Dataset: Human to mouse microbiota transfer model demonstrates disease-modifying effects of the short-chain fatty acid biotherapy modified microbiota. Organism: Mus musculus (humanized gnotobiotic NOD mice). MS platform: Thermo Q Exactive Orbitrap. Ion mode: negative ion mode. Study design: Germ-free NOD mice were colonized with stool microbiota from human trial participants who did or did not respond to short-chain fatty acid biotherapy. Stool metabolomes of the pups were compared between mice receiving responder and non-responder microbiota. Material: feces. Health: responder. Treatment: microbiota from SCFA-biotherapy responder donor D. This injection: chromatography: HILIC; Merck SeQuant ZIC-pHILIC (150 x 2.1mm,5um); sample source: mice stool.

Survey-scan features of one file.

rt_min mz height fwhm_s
12.40 181.018 6.1e5 17
12.40 209.012 4.2e5 20
12.40 401.167 3.3e5 9
12.41 188.939 2.6e6 94
12.41 309.061 3.5e5 17
12.41 240.051 3.3e5 29
12.43 200.056 2.1e6 24
12.43 233.103 1.7e6 40
12.43 152.986 7.3e5 15
12.43 114.020 4.9e5 16
12.44 162.960 1.8e6 85
12.44 187.109 1.6e6 16
12.44 283.068 7.0e5 15
12.44 89.024 4.9e5 15
12.44 217.083 3.8e5 15
12.44 301.035 3.3e5 96
12.44 273.145 3.1e5 18
12.46 361.126 1.1e6 39
12.46 188.093 4.4e5 37
12.46 197.056 3.7e5 40
12.46 585.121 3.6e5 21
12.46 278.124 3.2e5 17
12.46 495.146 3.2e5 14
12.47 172.024 7.5e5 15
12.49 338.111 6.6e5 18
12.49 259.082 3.9e5 31
12.49 227.067 3.7e5 28
12.49 225.088 3.4e5 25
12.49 173.045 3.3e5 18
12.50 563.140 2.5e6 27
12.50 257.078 8.1e5 37
12.52 200.068 2.6e6 19
12.52 242.115 2.4e6 16
12.52 136.088 1.3e6 23
12.52 228.932 1.2e6 81
12.52 203.997 3.4e5 15
12.53 283.083 9.0e5 26
12.53 261.087 8.5e5 14
12.53 202.036 6.6e5 15
12.53 137.036 5.9e5 23
12.53 185.012 4.5e5 16
12.53 192.981 4.3e5 15
12.53 220.073 3.1e5 44
12.55 180.078 2.3e6 25
12.55 228.099 1.8e6 19
12.55 304.050 1.1e6 15
12.55 202.060 4.3e5 27
12.55 217.119 3.2e5 14
12.57 191.020 2.7e6 15
12.57 258.098 1.5e6 46
12.57 278.088 1.3e6 25
12.57 306.120 6.9e5 122
12.57 249.005 4.1e5 21
12.58 129.019 1.8e6 21
12.58 341.095 4.4e5 48
12.60 233.067 8.3e5 35
12.60 174.041 6.2e5 19
12.60 315.087 5.7e5 36
12.60 242.051 3.2e5 16
12.60 210.088 3.1e5 23
12.61 266.078 1.1e6 29
12.61 236.077 5.8e5 19
12.61 244.021 3.2e5 29
12.63 175.061 2.6e6 22
12.63 314.071 6.0e5 18
12.63 243.098 5.5e5 68
12.63 359.193 4.6e5 40
12.63 343.163 4.4e5 15
12.64 300.120 1.8e6 28
12.64 278.045 1.1e6 15
12.64 206.950 9.7e5 85
12.64 220.083 9.0e5 26
12.64 158.046 6.7e5 30
12.64 304.067 6.4e5 19
12.64 365.136 6.3e5 25
12.64 213.039 5.2e5 32
12.64 333.028 3.7e5 25
12.64 385.161 3.1e5 35
12.66 158.082 1.8e6 29
12.66 168.078 8.9e5 15
12.66 289.140 8.6e5 27
12.66 275.023 3.5e5 20
12.66 160.040 3.4e5 15
12.66 321.028 3.3e5 15
12.67 184.968 2.6e6 108
12.67 140.978 1.1e6 93
12.67 292.105 7.7e5 28
12.67 287.035 7.2e5 19
12.67 293.112 6.6e5 15
12.67 391.136 4.8e5 28
12.67 361.162 3.3e5 24
12.69 321.082 1.7e6 26
12.69 356.121 1.1e6 24
12.69 120.070 6.9e5 15
12.69 201.052 6.5e5 17
12.69 332.110 5.4e5 28
12.69 252.088 4.7e5 19
12.69 182.013 4.4e5 15
12.69 343.065 3.2e5 34
12.70 151.061 1.3e6 15
12.70 250.045 1.1e6 16
12.70 352.043 1.1e6 16
12.70 381.139 9.8e5 22
12.72 154.014 2.5e6 25
12.72 360.161 1.4e6 23
12.72 201.077 7.5e5 48
12.72 287.125 4.8e5 27
12.72 272.026 3.2e5 17
12.72 213.007 3.1e5 25
12.73 268.082 7.5e5 36
12.73 288.072 4.2e5 29
12.75 245.043 2.9e6 19
12.75 178.072 1.9e6 21
12.75 286.189 7.5e5 17
12.75 281.088 6.1e5 53
12.75 276.051 4.0e5 17
12.75 150.540 3.8e5 23
12.75 132.535 3.8e5 5
12.75 370.125 3.6e5 17
12.75 314.136 3.3e5 20
12.75 188.056 3.1e5 16
12.76 196.073 1.2e6 23
12.76 297.121 8.5e5 16
12.76 110.025 6.6e5 27
12.76 461.134 4.5e5 42
12.76 199.028 4.4e5 15
12.76 294.991 3.4e5 21
12.76 324.071 3.4e5 25
12.76 225.049 3.3e5 14
12.78 413.130 1.2e6 18
12.78 347.111 7.6e5 25
12.79 122.968 3.0e6 110
12.79 299.087 5.4e5 15
12.79 300.071 5.3e5 61
12.79 267.025 3.9e5 13
12.79 255.099 3.1e5 26
12.81 166.957 2.4e6 104
12.81 194.043 1.2e6 30
12.81 231.087 1.1e6 72
12.81 152.083 6.1e5 18
12.81 258.182 6.0e5 21
12.81 330.131 4.5e5 40
12.81 162.017 4.1e5 14
12.81 194.082 3.3e5 30
12.82 154.062 9.5e5 30
12.82 289.105 9.3e5 64
12.82 156.078 6.1e5 15
12.82 188.995 3.7e5 11
12.82 203.093 3.2e5 31
12.82 119.540 3.1e5 15
12.84 296.100 8.7e5 18
12.84 193.072 5.2e5 21
12.84 357.076 4.3e5 19
12.85 317.078 4.3e5 22
12.85 318.082 3.1e5 26
12.87 325.115 1.4e6 15
12.87 173.065 5.9e5 24
12.87 145.984 3.2e5 85
12.88 263.097 1.2e6 27
12.88 224.068 4.0e5 14
12.88 124.007 4.0e5 13
12.88 328.103 3.2e5 21
12.90 319.115 1.4e6 25
12.90 118.051 4.6e5 17
12.90 355.150 3.9e5 22
12.90 144.030 3.4e5 47
12.90 218.103 3.4e5 40
12.91 284.075 1.2e6 39
12.91 162.077 1.2e6 17
12.91 246.062 7.6e5 16
12.91 329.111 4.5e5 22
12.93 297.084 3.1e5 27
12.94 253.093 1.5e6 41
12.94 348.081 7.4e5 19
12.94 148.077 7.1e5 15
12.94 307.097 7.0e5 21
12.94 238.093 5.0e5 18
12.94 165.067 4.4e5 44
12.94 222.915 3.3e5 58
12.96 405.071 1.3e6 97
12.96 545.172 1.2e6 20
12.96 214.072 9.5e5 58
12.96 197.068 5.5e5 19
12.96 255.062 4.2e5 12
12.96 252.109 3.6e5 27
12.96 192.067 3.4e5 21
12.96 298.070 3.1e5 17
12.97 713.472 4.1e5 68
12.97 125.036 3.9e5 23
12.99 325.100 1.4e6 16
12.99 123.056 8.8e5 21
12.99 222.098 8.0e5 14
12.99 359.090 6.1e5 14
12.99 185.013 5.0e5 12
12.99 401.167 3.7e5 41
12.99 135.056 3.2e5 20
13.00 167.021 1.7e6 15
13.00 288.122 1.1e6 36
13.02 258.073 2.8e6 18
13.02 213.088 2.2e6 19
13.02 362.183 1.9e6 18
13.02 181.070 1.8e6 19
13.02 239.056 1.8e6 17
13.02 242.041 8.2e5 15
13.02 365.013 6.8e5 15
13.02 386.132 3.1e5 37
13.03 202.049 3.1e6 17
13.03 197.045 2.0e6 18
13.03 190.094 1.1e6 16
13.03 204.051 9.2e5 18
13.03 492.183 8.6e5 18
13.03 304.123 6.7e5 32
13.03 328.133 6.5e5 18
13.03 232.093 5.4e5 43
13.03 366.115 5.3e5 16
13.05 121.041 4.7e5 18
13.05 384.165 3.1e5 15
13.05 539.103 3.1e5 29
13.06 242.067 1.4e6 45
13.06 339.096 1.3e6 31
13.06 267.072 1.1e6 94
13.06 282.109 9.1e5 24
13.06 145.062 7.2e5 24
13.06 228.051 6.8e5 25
13.06 239.077 5.8e5 27
13.06 177.067 5.1e5 15
13.08 289.070 6.0e5 39
13.08 211.001 4.5e5 12
13.08 280.055 3.2e5 18
13.08 211.028 3.1e5 15
13.13 258.109 1.3e6 15
13.13 182.997 1.3e6 22
13.13 195.077 3.3e5 38
13.14 201.040 2.1e6 18
13.16 296.087 6.7e5 20
13.16 725.193 6.2e5 26
13.17 245.114 1.2e6 58
13.17 202.083 4.5e5 24
13.19 164.039 8.3e5 17
13.19 229.083 7.2e5 104
13.19 228.099 4.0e5 13
13.19 678.217 3.2e5 19
13.20 209.045 1.2e6 20
13.20 403.103 8.8e5 18
13.20 156.943 8.0e5 142
13.20 291.092 3.3e5 27
13.20 355.163 3.2e5 13
13.22 305.088 2.7e6 24
13.22 173.093 8.6e5 23
13.22 293.045 5.3e5 15
13.22 359.075 3.2e5 23
13.23 385.093 1.6e6 17
13.23 244.046 1.2e6 14
13.23 677.214 9.8e5 18
13.23 634.107 8.0e5 15
13.23 256.059 6.7e5 20
13.23 234.062 5.1e5 30
13.25 256.094 5.4e5 29
13.26 411.058 5.3e5 18
13.26 488.308 3.6e5 108
13.28 593.151 6.9e5 21
13.28 161.057 4.7e5 37
13.28 87.009 4.0e5 23
13.28 315.095 3.9e5 18
13.29 304.104 1.2e6 35
13.29 221.013 7.3e5 16
13.29 314.071 4.7e5 25
13.29 307.066 3.1e5 39
13.31 113.036 6.5e5 19
13.31 287.090 5.8e5 21
13.31 397.161 4.1e5 26
13.31 115.004 3.6e5 30
13.32 318.131 1.7e6 41
13.32 203.067 1.6e6 18
13.32 201.124 8.2e5 16
13.32 189.077 5.6e5 49
13.34 174.077 1.6e6 18
13.34 335.123 4.2e5 15
13.34 389.130 3.2e5 61
13.37 196.061 5.1e5 31
13.37 208.025 4.0e5 15
13.37 261.061 3.2e5 18
13.39 247.082 2.2e6 23
13.39 334.078 1.3e6 42
13.39 285.085 1.3e6 38
13.39 426.127 5.9e5 28
13.39 314.145 5.4e5 15
13.40 809.256 7.8e5 16
13.40 201.051 5.8e5 20
13.40 264.054 4.4e5 39
13.42 330.080 1.1e6 24
13.42 236.057 5.0e5 28
13.42 279.097 4.8e5 32
13.42 368.045 3.3e5 22
13.43 137.987 4.4e5 17
13.43 366.046 3.9e5 25
13.45 288.084 5.1e5 24
13.46 295.104 1.5e6 44
13.46 224.020 4.3e5 27
13.46 625.095 4.2e5 14
13.48 364.049 7.2e5 21
13.49 163.025 6.7e5 16
13.49 159.066 5.9e5 44
13.49 235.046 5.7e5 28
13.49 234.044 4.8e5 28
13.49 194.033 4.2e5 39
13.49 405.048 3.7e5 18
13.52 418.147 9.9e5 28
13.52 220.083 6.3e5 57
13.52 175.072 4.8e5 18
13.52 563.140 4.8e5 23
13.52 187.109 4.7e5 17
13.52 329.147 4.7e5 14
13.52 377.121 4.5e5 23
13.52 362.134 4.3e5 16
13.54 306.106 8.8e5 15
13.54 355.150 6.8e5 18
13.54 241.131 5.5e5 23
13.54 318.065 4.2e5 24
13.55 226.083 1.1e6 17
13.55 271.130 1.1e6 17
13.55 187.061 8.2e5 47
13.55 191.067 4.1e5 28
13.57 195.008 5.1e5 12
13.57 324.118 4.7e5 15
13.57 274.057 4.3e5 26
13.57 317.100 3.8e5 44
13.57 229.047 3.3e5 11
13.58 252.063 1.9e6 27
13.58 212.056 1.9e6 33
13.58 273.146 6.8e5 16
13.58 345.106 3.6e5 24
13.58 401.072 3.2e5 44
13.60 275.125 1.9e6 24
13.60 94.030 5.3e5 34
13.60 125.528 5.1e5 28
13.60 941.299 5.0e5 17
13.60 356.157 3.5e5 20
13.60 321.168 3.4e5 21
13.60 242.034 3.2e5 15
13.63 363.166 8.2e5 16
13.63 243.062 5.1e5 17
13.65 294.009 3.5e5 24
13.66 238.083 6.3e5 26
13.68 228.037 1.5e6 21
13.68 215.033 4.3e5 20
13.68 267.051 3.9e5 35
13.69 272.089 1.8e6 28
13.69 1073.337 3.8e5 19
13.71 355.113 1.1e6 15
13.71 107.049 5.0e5 16
13.71 358.055 3.9e5 15
13.72 154.018 9.2e5 20
13.72 250.045 8.1e5 16
13.72 333.131 8.0e5 13
13.72 346.056 3.9e5 18
13.72 456.174 3.6e5 23
13.74 189.048 6.0e5 19
13.74 160.061 5.6e5 41
13.74 271.082 4.6e5 38
13.74 123.069 4.4e5 16
13.75 374.157 5.9e5 22
13.75 182.057 5.0e5 26
13.75 219.087 4.6e5 38
13.75 211.001 3.8e5 19
13.75 536.166 3.5e5 18
13.75 343.061 3.2e5 21
13.77 258.073 9.3e5 21
13.78 286.105 1.1e6 26
13.78 232.082 9.6e5 68
13.78 222.020 5.1e5 18
13.80 258.062 2.6e6 32
13.80 296.077 1.1e6 23
13.80 205.035 1.0e6 19
13.80 197.012 4.8e5 21
13.80 459.173 3.3e5 14
13.81 239.115 1.5e6 15
13.81 203.104 1.2e6 18
13.81 280.104 1.2e6 29
13.81 275.089 9.3e5 42
13.81 152.035 5.5e5 18
13.81 225.060 4.4e5 46
13.81 192.059 3.2e5 34
13.83 94.981 2.2e6 369
13.83 409.135 4.6e5 20
13.83 602.187 3.2e5 19
13.84 263.060 1.3e6 54
13.86 152.064 4.8e5 16
13.86 343.732 3.3e5 17
13.87 360.123 4.1e5 15
13.87 305.101 3.4e5 10
13.89 310.093 5.8e5 24
13.89 206.067 5.7e5 18
13.89 516.101 4.8e5 16
13.90 270.110 1.7e6 16
13.90 225.040 3.8e5 28
13.90 210.077 3.8e5 28
13.92 245.078 3.6e5 64
13.93 415.180 5.4e5 23
13.95 327.116 5.6e5 17
